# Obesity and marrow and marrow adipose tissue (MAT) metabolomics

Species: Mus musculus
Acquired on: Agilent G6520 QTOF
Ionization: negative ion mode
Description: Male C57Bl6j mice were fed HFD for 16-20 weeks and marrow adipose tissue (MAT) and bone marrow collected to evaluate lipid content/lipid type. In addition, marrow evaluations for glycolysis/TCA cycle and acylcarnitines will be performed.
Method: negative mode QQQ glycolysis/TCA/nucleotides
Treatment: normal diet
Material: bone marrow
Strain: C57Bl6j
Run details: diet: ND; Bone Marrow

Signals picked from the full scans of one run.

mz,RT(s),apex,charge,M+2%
585.372,148,9.1e3,1,-
365.240,149,1.4e5,1,-
601.367,149,6.2e4,1,12
645.393,149,3.0e4,1,13
395.252,149,1.4e4,1,-
689.420,149,1.3e4,1,13
473.293,149,1.2e4,-,-
439.277,149,7.7e3,1,-
425.261,150,1.6e6,1,8
469.288,150,7.1e5,1,8
321.213,150,3.6e5,1,-
513.314,150,3.1e5,1,9
421.230,150,2.9e5,1,8
557.340,150,1.3e5,1,10
351.224,150,2.2e4,1,-
337.208,151,5.6e6,1,-
381.235,151,3.3e6,1,7
747.522,151,2.0e5,-,-
465.309,151,1.5e5,1,11
464.318,151,5.8e4,-,-
745.507,151,3.7e4,-,-
721.505,151,8.8e3,-,-
307.197,152,5.7e4,1,-
367.227,152,1.4e4,-,-
528.313,152,8.3e3,-,-
573.336,152,6.4e3,1,-
480.313,153,1.3e5,1,5
485.282,153,3.8e4,1,12
462.302,153,2.8e4,1,-
529.310,153,1.7e4,1,-
293.182,154,1.0e7,1,7
353.204,154,1.2e6,1,7
397.230,154,4.2e5,1,7
441.256,154,1.2e5,1,8
436.286,154,9.7e4,1,-
524.282,154,8.5e4,1,21
537.252,154,3.7e4,1,11
587.369,154,1.2e4,1,20
704.449,154,9.7e3,1,-
309.177,155,2.6e6,1,-
500.282,155,1.1e5,1,12
478.297,155,9.1e4,1,-
720.447,155,8.4e3,-,-
349.208,155,8.3e3,-,-
339.205,156,6.7e5,1,6
452.282,156,9.6e4,-,-
279.166,156,3.9e4,1,-
641.467,156,1.9e4,1,12
438.300,156,1.5e4,1,-
476.282,157,5.8e4,1,-
367.360,157,3.4e4,1,-
676.417,157,1.1e4,1,24
692.413,157,6.6e3,1,60
265.150,158,5.6e6,1,6
303.203,158,3.1e4,1,10
390.271,158,1.8e4,1,11
648.385,158,1.5e4,1,20
325.187,159,1.5e6,1,6
365.345,159,7.7e4,1,-
509.221,159,5.0e4,1,10
340.330,159,8.5e3,-,-
253.095,159,7.5e3,1,-
243.065,160,5.2e4,1,3
363.329,160,3.7e4,1,-
569.258,160,1.9e4,1,13
311.172,161,1.5e6,1,6
388.256,161,1.2e4,1,-
193.073,161,6.4e3,-,-
337.313,162,3.7e4,1,-
275.170,162,2.2e4,1,-
499.368,162,1.2e4,-,-
555.242,163,3.3e4,1,12
312.299,163,2.4e4,-,-
362.240,163,1.5e4,-,-
909.554,163,1.5e4,1,-
911.568,163,8.8e3,1,-
386.245,163,7.2e3,1,-
361.312,163,6.6e3,-,-
297.156,164,3.8e5,1,6
885.555,164,3.0e5,1,20
335.298,164,3.3e4,1,-
359.297,164,2.9e4,1,-
883.539,165,7.2e4,1,-
357.282,165,2.8e4,-,-
869.558,165,1.6e4,1,57
541.226,165,1.6e4,1,11
355.268,165,4.0e4,1,-
333.280,165,2.7e4,1,-
323.172,165,1.7e4,-,-
881.523,165,1.1e4,1,-
309.282,166,2.8e5,1,-
857.523,166,6.0e4,1,-
861.553,166,4.4e4,1,20
843.543,166,7.6e3,1,-
331.267,167,2.1e5,1,-
859.538,167,5.2e4,1,-
845.557,167,6.0e3,1,-
327.236,168,1.3e6,1,-
400.345,168,7.8e3,1,-
283.267,169,5.7e6,1,2
